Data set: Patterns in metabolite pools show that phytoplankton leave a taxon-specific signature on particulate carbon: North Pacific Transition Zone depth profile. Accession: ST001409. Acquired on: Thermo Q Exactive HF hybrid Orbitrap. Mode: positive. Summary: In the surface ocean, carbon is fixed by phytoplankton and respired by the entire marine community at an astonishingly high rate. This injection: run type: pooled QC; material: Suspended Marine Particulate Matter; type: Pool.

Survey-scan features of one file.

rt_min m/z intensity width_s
8.93 219.899 4.6e4 11
8.93 269.010 3.9e4 16
8.93 108.056 3.4e4 108
8.93 117.102 3.4e4 41
8.95 110.084 1.3e5 11
8.95 442.869 1.2e5 14
8.95 130.967 9.1e4 15
8.95 183.028 8.8e4 16
8.95 276.093 7.8e4 37
8.95 152.036 6.1e4 27
8.95 166.083 5.1e4 20
8.95 100.025 4.7e4 39
8.95 183.098 4.7e4 29
8.95 428.275 4.6e4 19
8.95 122.060 4.0e4 33
8.95 207.018 4.0e4 31
8.95 172.097 3.2e4 9
8.96 444.270 1.4e5 21
8.96 183.073 5.0e4 19
8.96 91.095 4.7e4 145
8.96 105.045 4.5e4 62
8.96 230.150 4.4e4 30
8.96 222.149 4.0e4 47
8.96 154.584 3.9e4 5
8.96 113.046 3.8e4 23
8.96 156.138 3.4e4 6
8.96 122.097 3.2e4 36
8.98 414.989 7.6e4 11
8.98 153.033 7.5e4 29
8.98 162.043 3.7e4 17
8.98 96.081 3.2e4 56
8.98 115.087 3.1e4 13
8.98 126.111 3.0e4 9
8.99 167.068 9.2e4 36
8.99 122.006 7.4e4 17
8.99 313.000 7.3e4 17
8.99 225.021 5.7e4 23
8.99 244.118 4.8e4 80
8.99 144.077 4.1e4 19
8.99 227.484 4.0e4 42
